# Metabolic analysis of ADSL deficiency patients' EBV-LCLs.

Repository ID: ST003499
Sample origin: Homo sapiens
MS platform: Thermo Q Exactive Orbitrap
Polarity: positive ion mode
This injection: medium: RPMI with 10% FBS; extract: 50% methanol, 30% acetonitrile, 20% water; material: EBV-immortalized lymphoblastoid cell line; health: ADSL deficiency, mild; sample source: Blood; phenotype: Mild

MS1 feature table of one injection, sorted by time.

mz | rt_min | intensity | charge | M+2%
178.107 | 3.16 | 8.0e4 | - | -
174.076 | 3.18 | 2.4e5 | - | -
245.095 | 3.20 | 2.1e5 | - | -
162.076 | 3.22 | 3.3e5 | - | -
112.051 | 3.22 | 1.7e5 | - | -
199.091 | 3.22 | 1.2e5 | - | -
268.116 | 3.22 | 1.1e5 | - | -
196.058 | 3.22 | 8.3e4 | - | -
258.108 | 3.24 | 1.2e5 | - | -
142.117 | 3.24 | 8.2e4 | - | -
353.116 | 3.26 | 1.9e5 | - | -
212.085 | 3.29 | 1.4e5 | - | -
156.066 | 3.31 | 4.2e5 | - | -
215.139 | 3.31 | 2.6e5 | - | -
127.050 | 3.31 | 2.1e5 | - | -
168.066 | 3.31 | 1.8e5 | - | -
139.050 | 3.31 | 1.5e5 | - | -
208.064 | 3.31 | 1.1e5 | - | -
212.127 | 3.31 | 1.0e5 | - | -
318.900 | 3.31 | 1.0e5 | - | -
155.107 | 3.31 | 8.9e4 | - | -
611.184 | 3.31 | 8.3e4 | - | -
215.023 | 3.31 | 8.0e4 | - | -
86.096 | 3.33 | 8.1e5 | - | -
114.055 | 3.33 | 3.6e5 | - | -
274.910 | 3.33 | 1.5e5 | - | -
218.110 | 3.33 | 9.0e4 | - | -
197.128 | 3.33 | 8.8e4 | - | -
191.128 | 3.33 | 8.1e4 | - | -
144.927 | 3.35 | 1.8e5 | - | -
120.066 | 3.35 | 1.1e5 | - | -
164.067 | 3.35 | 1.1e5 | - | -
141.066 | 3.37 | 5.6e5 | - | -
96.044 | 3.37 | 2.3e5 | - | -
258.170 | 3.37 | 1.8e5 | - | -
309.204 | 3.37 | 1.0e5 | - | -
114.062 | 3.43 | 2.8e5 | - | -
296.918 | 3.43 | 1.1e5 | - | -
141.113 | 3.46 | 9.2e5 | - | -
152.022 | 3.46 | 2.4e5 | - | -
220.143 | 3.46 | 1.9e5 | - | -
114.079 | 3.46 | 1.8e5 | - | -
114.032 | 3.46 | 1.5e5 | - | -
114.060 | 3.46 | 1.3e5 | - | -
212.128 | 3.46 | 1.0e5 | - | -
174.992 | 3.46 | 9.1e4 | - | -
159.065 | 3.46 | 8.9e4 | - | -
114.062 | 3.48 | 3.8e5 | - | -
114.070 | 3.48 | 3.3e5 | - | -
98.984 | 3.48 | 3.0e5 | - | -
249.107 | 3.48 | 2.7e5 | - | -
218.150 | 3.48 | 2.5e5 | - | -
218.147 | 3.48 | 1.6e5 | - | -
114.099 | 3.48 | 1.5e5 | - | -
180.045 | 3.48 | 1.5e5 | - | -
210.170 | 3.48 | 1.4e5 | - | -
137.046 | 3.48 | 1.2e5 | - | -
275.258 | 3.48 | 1.1e5 | - | -
115.095 | 3.48 | 1.0e5 | - | -
320.243 | 3.48 | 1.0e5 | - | -
442.064 | 3.48 | 8.9e4 | - | -
151.087 | 3.48 | 8.7e4 | - | -
204.106 | 3.48 | 8.6e4 | - | -
182.118 | 3.48 | 8.1e4 | - | -
325.154 | 3.50 | 3.9e5 | 1 | -
146.118 | 3.50 | 1.9e5 | - | -
219.136 | 3.50 | 1.2e5 | - | -
115.063 | 3.52 | 7.0e5 | - | -
115.087 | 3.52 | 4.4e5 | - | -
137.069 | 3.52 | 2.1e5 | - | -
352.198 | 3.52 | 1.6e5 | - | -
440.067 | 3.52 | 1.2e5 | - | -
372.186 | 3.52 | 1.1e5 | - | -
155.093 | 3.52 | 1.1e5 | - | -
223.169 | 3.52 | 1.0e5 | - | -
208.119 | 3.52 | 8.2e4 | - | -
177.075 | 3.54 | 3.6e5 | - | -
102.068 | 3.54 | 1.0e5 | - | -
166.072 | 3.56 | 8.5e5 | 1 | -
203.103 | 3.56 | 6.2e5 | - | -
332.005 | 3.56 | 1.5e5 | - | -
147.113 | 3.56 | 1.5e5 | - | -
537.166 | 3.56 | 9.8e4 | - | -
228.269 | 3.58 | 9.2e5 | 1 | -
158.118 | 3.58 | 8.2e5 | - | -
235.129 | 3.58 | 1.4e5 | - | -
138.091 | 3.58 | 1.1e5 | - | -
200.201 | 3.58 | 1.1e5 | - | -
395.356 | 3.58 | 1.0e5 | - | -
190.957 | 3.58 | 9.2e4 | - | -
273.167 | 3.60 | 3.1e5 | - | -
215.125 | 3.60 | 3.0e5 | - | -
175.108 | 3.60 | 2.4e5 | - | -
145.061 | 3.60 | 2.2e5 | - | -
188.035 | 3.60 | 1.6e5 | - | -
115.075 | 3.60 | 8.9e4 | - | -
210.134 | 3.60 | 8.7e4 | - | -
192.102 | 3.60 | 7.8e4 | - | -
229.155 | 3.62 | 3.3e5 | - | -
227.139 | 3.62 | 1.7e5 | - | -
